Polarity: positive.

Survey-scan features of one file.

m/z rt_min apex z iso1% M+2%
222.065 1.50 5.0e1 - - -
148.065 1.50 2.7e1 - - -
170.022 1.50 2.6e1 - - -
187.028 1.50 2.1e1 - - -
193.041 1.51 1.7e1 - - -
147.033 1.51 4.9e1 - - -
247.136 1.51 4.1e1 - - -
431.948 1.51 2.2e1 - - -
215.023 1.52 7.0e1 - - -
157.018 1.52 6.5e1 - - -
394.995 1.52 4.7e1 - - -
407.037 1.52 3.7e1 - - -
189.127 1.52 3.3e1 - - -
187.111 1.52 2.0e1 - - -
175.027 1.53 4.4e1 - - -
287.980 1.53 3.1e1 - - -
589.070 1.53 1.7e1 - - -
229.159 1.54 4.7e1 - - -
673.186 1.55 6.6e1 - - -
229.162 1.55 5.5e1 - - -
130.053 1.55 5.3e1 - - -
201.961 1.55 3.0e1 - - -
568.134 1.55 1.8e1 - - -
348.074 1.56 3.6e1 - - -
346.122 1.56 1.6e1 - - -
175.117 1.56 2.2e1 - - -
153.045 1.58 2.8e1 - - -
128.959 1.60 2.6e1 - - -
211.974 1.62 1.7e1 - - -
182.088 1.62 2.0e1 - - -
211.969 1.63 1.6e1 - - -
130.050 1.64 4.5e1 - - -
228.973 1.65 3.4e1 - - -
166.062 1.66 2.7e1 - - -
104.112 1.66 1.9e1 - - -
158.966 1.67 4.5e1 - - -
381.090 1.67 1.7e1 - - -
170.085 1.69 2.8e1 - - -
143.960 1.71 1.8e1 - - -
141.964 1.73 6.0e1 - - -
121.067 1.76 3.1e1 - - -
114.973 1.76 1.7e1 - - -
696.092 1.80 5.8e1 - - -
385.085 1.80 5.6e1 - - -
148.062 1.80 2.5e1 - - -
186.963 1.80 2.3e1 - - -
538.131 1.81 4.9e1 - - -
313.576 1.81 3.4e1 - - -
278.575 1.81 1.6e1 - - -
816.279 1.82 3.1e1 - - -
128.956 1.83 3.2e1 - - -
229.158 1.84 6.6e1 - - -
290.981 1.87 2.5e1 - - -
355.077 1.88 7.0e1 - - -
666.078 1.88 5.8e1 - - -
119.052 1.88 5.8e1 - - -
166.064 1.88 5.8e1 - - -
219.143 1.88 2.9e1 - - -
524.207 1.88 2.4e1 - - -
289.977 1.89 7.0e1 - - -
269.166 1.89 6.0e1 - - -
298.572 1.89 4.1e1 2 30 -
830.295 1.89 2.4e1 - - -
450.201 1.89 1.6e1 - - -
221.097 1.89 2.2e1 - - -
409.095 1.89 2.1e1 - - -
279.114 1.90 2.3e1 - - -
241.161 1.91 6.0e1 - - -
229.161 1.91 4.8e1 - - -
170.046 1.92 3.9e1 - - -
169.016 1.92 3.0e1 - - -
170.052 1.93 4.2e1 - - -
189.126 1.93 2.7e1 - - -
260.164 1.94 4.4e1 - - -
133.110 1.96 5.4e1 - - -
247.136 1.97 2.9e1 - - -
121.065 1.98 1.6e1 - - -
307.087 2.00 3.2e1 - - -
219.142 2.00 3.1e1 - - -
916.313 2.00 2.4e1 - - -
113.966 2.00 4.6e1 - - -
780.311 2.01 5.7e1 - - -
128.958 2.01 3.3e1 - - -
153.079 2.01 1.6e1 - - -
780.323 2.02 6.6e1 - - -
193.134 2.03 1.9e1 - - -
116.075 2.04 3.3e1 - - -
239.113 2.08 2.6e1 - - -
241.159 2.09 3.3e1 - - -
145.937 2.11 1.7e1 - - -
184.067 2.11 4.1e1 - - -
316.158 2.12 2.2e1 - - -
246.154 2.13 2.1e1 - - -
422.116 2.15 3.5e1 1 46 -
478.112 2.16 3.8e1 1 24 -
203.143 2.16 3.2e1 - - -
481.111 2.19 3.6e1 - - -
568.146 2.20 6.2e1 - - -
141.964 2.22 4.8e1 - - -
158.003 2.22 1.6e1 - - -
296.129 2.27 3.5e1 - - -
186.964 2.31 3.1e1 - - -
141.059 2.31 1.8e1 - - -
189.128 2.33 5.8e1 - - -
111.022 2.33 2.4e1 - - -
130.971 2.33 4.9e1 - - -
286.146 2.33 2.9e1 - - -
283.134 2.34 6.4e1 - - -
114.974 2.36 1.9e1 - - -
215.144 2.37 2.4e1 - - -
166.093 2.38 1.8e1 - - -
376.176 2.39 2.0e1 - - -
179.055 2.42 3.6e1 - - -
281.122 2.44 2.2e1 - - -
158.005 2.47 1.7e1 - - -
288.201 2.49 3.0e1 - - -
116.074 2.50 2.5e1 - - -
247.971 2.51 6.0e1 - - -
189.962 2.51 5.1e1 - - -
219.971 2.52 7.4e1 - - -
149.063 2.55 6.7e1 1 17 -
549.158 2.55 3.4e1 - - -
452.175 2.55 3.3e1 - - -
120.351 2.55 3.1e1 - - -
107.052 2.55 2.7e1 - - -
745.366 2.58 3.1e1 1 48 -
137.063 2.59 6.5e1 - - -
288.196 2.59 2.2e1 - - -
128.955 2.60 4.7e1 - - -
434.167 2.60 7.3e1 - - -
338.109 2.61 4.2e1 - - -
362.197 2.61 2.5e1 - - -
158.008 2.61 1.7e1 - - -
317.191 2.63 3.6e1 - - -
158.004 2.63 2.1e1 - - -
169.053 2.64 4.3e1 - - -
186.959 2.64 2.9e1 - - -
308.100 2.65 5.8e1 - - -
155.038 2.65 4.2e1 - - -
370.006 2.66 7.2e1 - - -
261.045 2.66 4.9e1 - - -
155.035 2.66 3.0e1 - - -
227.112 2.66 2.9e1 - - -
217.108 2.66 2.7e1 - - -
157.137 2.66 2.2e1 - - -
171.070 2.67 2.6e1 - - -
422.168 2.71 6.0e1 - - -
242.105 2.71 5.2e1 - - -
186.965 2.71 2.8e1 - - -
202.112 2.71 6.3e1 - - -
319.038 2.71 1.7e1 - - -
405.162 2.72 2.8e1 - - -
173.133 2.73 3.7e1 - - -
201.128 2.73 3.6e1 - - -
290.175 2.73 2.4e1 - - -
173.137 2.74 2.7e1 - - -
158.081 2.77 2.1e1 - - -
130.970 2.77 5.8e1 - - -
422.157 2.78 2.9e1 - - -
516.235 2.78 2.2e1 - - -
406.159 2.78 1.6e1 - - -
111.022 2.79 3.3e1 - - -
158.086 2.79 2.2e1 - - -
145.933 2.80 1.7e1 - - -
219.054 2.85 5.1e1 - - -
128.953 2.85 4.3e1 - - -
186.962 2.86 3.2e1 - - -
132.104 2.86 2.7e1 - - -
199.067 2.86 1.8e1 - - -
143.120 2.87 1.8e1 - - -
158.010 2.88 1.9e1 - - -
141.963 2.89 4.8e1 - - -
231.178 2.90 6.8e1 - - -
344.183 2.91 1.8e1 - - -
247.135 2.92 3.3e1 - - -
319.143 2.93 5.3e1 - - -
229.159 2.93 3.4e1 - - -
328.206 2.93 1.8e1 - - -
135.107 2.93 4.8e1 - - -
114.972 2.96 1.7e1 - - -
136.065 3.04 3.1e1 - - -
206.052 3.07 2.9e1 - - -
332.220 3.11 2.2e1 - - -
116.075 3.11 1.6e1 - - -
280.136 3.12 2.5e1 - - -
158.005 3.12 2.0e1 - - -
111.024 3.13 2.8e1 - - -
186.959 3.14 3.6e1 - - -
700.169 3.14 2.4e1 - - -
114.972 3.15 1.6e1 - - -
223.112 3.19 3.1e1 - - -
130.070 3.19 2.5e1 - - -
146.063 3.20 6.6e1 - - -
574.240 3.20 2.7e1 - - -
192.072 3.20 2.5e1 - - -
483.052 3.22 5.6e1 1 29 -
165.057 3.22 2.2e1 - - -
376.178 3.23 2.6e1 - - -
599.168 3.24 2.0e1 - - -
727.213 3.27 2.9e1 - - -
141.966 3.31 3.1e1 - - -
141.959 3.36 3.3e1 - - -
209.162 3.36 2.1e1 - - -
111.986 3.37 1.6e1 - - -
599.167 3.37 5.7e1 - - -
581.164 3.37 3.7e1 - - -
190.055 3.37 2.4e1 - - -
581.155 3.38 5.1e1 - - -
524.742 3.38 2.7e1 - - -
551.924 3.41 2.8e1 - - -
158.008 3.41 2.4e1 - - -
141.962 3.42 3.5e1 - - -
147.047 3.42 3.3e1 - - -
295.169 3.42 2.8e1 - - -
158.011 3.44 2.5e1 - - -
339.115 3.44 2.0e1 - - -
787.240 3.47 6.9e1 - - -
141.965 3.47 3.1e1 - - -
162.024 3.49 1.6e1 - - -
743.217 3.54 5.2e1 1 37 -
233.987 3.54 3.7e1 - - -
186.959 3.54 2.7e1 - - -
349.119 3.54 2.0e1 - - -
117.093 3.55 7.3e1 - - -
163.099 3.55 7.2e1 - - -
594.804 3.55 5.8e1 - - -
363.108 3.55 5.0e1 - - -
727.183 3.55 1.8e1 - - -
436.171 3.56 5.3e1 - - -
440.198 3.56 2.3e1 - - -
295.128 3.59 7.4e1 - - -
680.073 3.59 4.4e1 - - -
583.394 3.59 3.7e1 - - -
635.080 3.59 3.2e1 - - -
634.067 3.60 5.2e1 - - -
609.107 3.60 4.1e1 - - -
595.136 3.60 1.9e1 - - -
1183.260 3.60 1.7e1 - - -
597.155 3.61 3.7e1 - - -
694.081 3.61 3.5e1 - - -
614.154 3.61 2.9e1 - - -
683.083 3.61 2.2e1 - - -
439.198 3.63 3.7e1 - - -
141.965 3.63 3.4e1 - - -
130.160 3.63 3.1e1 - - -
436.180 3.64 6.2e1 - - -
369.121 3.64 2.3e1 - - -
295.168 3.65 4.0e1 - - -
444.213 3.66 5.4e1 - - -
191.146 3.68 3.9e1 - - -
147.049 3.69 4.7e1 - - -
457.124 3.69 1.8e1 - - -
436.183 3.70 5.3e1 - - -
186.963 3.70 4.3e1 - - -
158.010 3.70 2.0e1 - - -
773.216 3.70 6.4e1 - - -
616.264 3.70 2.9e1 - - -
743.210 3.71 6.3e1 - - -
744.223 3.71 2.5e1 - - -
221.079 3.71 2.3e1 - - -
437.199 3.72 4.3e1 - - -
243.051 3.72 2.8e1 - - -
141.961 3.74 3.3e1 - - -
186.957 3.74 2.7e1 - - -
158.005 3.75 1.9e1 - - -
409.195 3.77 3.1e1 - - -
407.173 3.77 2.1e1 - - -
597.160 3.78 6.1e1 - - -
582.361 3.79 4.4e1 - - -
461.111 3.79 3.2e1 - - -
680.075 3.80 6.4e1 - - -
603.127 3.80 4.6e1 - - -
598.151 3.80 1.9e1 - - -
607.608 3.81 7.1e1 - - -
681.084 3.81 6.1e1 - - -
924.129 3.81 2.3e1 - - -
338.550 3.81 3.1e1 - - -
318.207 3.81 2.1e1 - - -
409.193 3.84 4.6e1 - - -
141.964 3.84 2.9e1 - - -
609.608 3.84 1.7e1 - - -
634.570 3.85 2.5e1 - - -
988.309 3.85 1.6e1 - - -
545.116 3.85 1.6e1 - - -
1741.452 3.86 6.6e1 - - -
635.083 3.86 4.9e1 - - -
318.042 3.86 2.2e1 - - -
339.051 3.86 1.7e1 - - -
600.116 3.87 5.0e1 - - -
1198.224 3.87 3.9e1 - - -
599.601 3.87 3.1e1 - - -
601.111 3.87 2.5e1 - - -
1130.324 3.88 4.7e1 - - -
341.145 3.88 4.2e1 - - -
587.143 3.88 3.7e1 - - -
215.077 3.89 3.1e1 - - -
458.227 3.90 5.8e1 - - -
1175.341 3.91 1.9e1 - - -
209.160 3.92 6.7e1 - - -
442.137 3.92 2.8e1 - - -
333.046 3.92 2.7e1 - - -
627.163 3.92 4.9e1 1 48 -
649.127 3.92 2.6e1 - - -
1245.264 3.92 2.2e1 - - -
625.149 3.92 2.2e1 - - -
633.141 3.93 5.8e1 - - -
447.101 3.93 4.6e1 - - -
516.145 3.94 3.2e1 - - -
787.216 3.96 2.9e1 1 53 -
177.059 3.97 2.7e1 - - -
758.224 3.97 2.3e1 - - -
175.151 3.97 3.5e1 - - -
552.304 3.98 3.0e1 - - -
158.007 3.98 2.6e1 - - -
186.958 3.99 3.2e1 - - -
635.304 3.99 1.9e1 - - -
338.066 4.02 2.9e1 - - -
561.043 4.03 3.5e1 - - -
141.960 4.03 2.7e1 - - -
263.145 4.03 2.6e1 - - -
661.310 4.03 2.6e1 - - -
416.232 4.04 2.4e1 - - -
331.555 4.04 1.9e1 - - -
665.090 4.05 5.9e1 - - -
619.082 4.05 5.7e1 - - -
587.143 4.05 5.0e1 - - -
452.232 4.05 3.7e1 - - -
330.554 4.05 2.8e1 - - -
667.093 4.05 2.6e1 - - -
659.106 4.06 2.6e1 - - -
567.644 4.07 4.1e1 - - -
445.116 4.07 3.6e1 - - -
1294.202 4.08 6.6e1 - - -
728.211 4.08 3.5e1 - - -
478.570 4.08 2.8e1 - - -
1069.125 4.08 6.5e1 - - -
293.072 4.08 5.2e1 - - -
677.147 4.08 4.1e1 - - -
1070.151 4.08 1.9e1 - - -
581.162 4.09 4.7e1 - - -
322.178 4.10 3.9e1 - - -
840.087 4.11 3.2e1 - - -
431.106 4.13 5.5e1 - - -
169.055 4.13 2.2e1 - - -
151.041 4.14 5.6e1 - - -
774.206 4.14 4.8e1 1 38 -
691.653 4.14 1.7e1 - - -
589.281 4.14 1.6e1 - - -
619.078 4.15 6.4e1 - - -
1694.460 4.15 5.0e1 1 55 -
900.651 4.15 2.6e1 - - -
592.258 4.15 2.4e1 - - -
331.553 4.15 2.0e1 - - -
592.117 4.16 6.6e1 2 54 -
587.141 4.16 5.5e1 1 44 -
591.619 4.16 4.5e1 - - -
1184.232 4.16 4.4e1 1 91 -
1693.483 4.16 4.3e1 - - -
330.556 4.16 2.9e1 - - -
1746.382 4.16 2.1e1 - - -
310.038 4.16 2.1e1 - - -
186.961 4.18 3.0e1 - - -
112.019 4.18 2.2e1 - - -
612.171 4.19 3.0e1 - - -
159.104 4.19 3.0e1 - - -
598.177 4.21 5.6e1 - - -
757.218 4.21 3.9e1 - - -
177.057 4.21 3.2e1 - - -
634.234 4.22 5.4e1 - - -
577.160 4.22 2.5e1 - - -
610.273 4.23 7.2e1 - - -
339.080 4.24 6.8e1 - - -
237.195 4.25 7.5e1 - - -
235.556 4.25 6.3e1 - - -
593.154 4.25 3.0e1 - - -
596.885 4.27 4.4e1 - - -
651.098 4.28 4.9e1 - - -
1245.249 4.28 4.2e1 - - -
1246.271 4.28 2.7e1 - - -
1213.302 4.28 2.2e1 - - -
111.987 4.28 1.6e1 - - -
633.122 4.29 3.8e1 - - -
325.048 4.29 3.4e1 - - -
1836.409 4.29 3.3e1 - - -
552.321 4.30 6.9e1 - - -
536.232 4.30 5.1e1 - - -
158.006 4.30 1.8e1 - - -
577.165 4.31 4.7e1 - - -
593.162 4.34 3.8e1 - - -
186.959 4.35 3.3e1 - - -
158.010 4.35 2.0e1 - - -
355.102 4.37 2.2e1 - - -
608.959 4.37 1.7e1 3 129 -
179.075 4.38 6.8e1 - - -
755.196 4.38 5.3e1 - - -
518.223 4.38 4.5e1 - - -
105.036 4.38 3.6e1 - - -
813.134 4.38 3.0e1 - - -
407.057 4.38 2.1e1 - - -
810.126 4.39 7.4e1 - - -
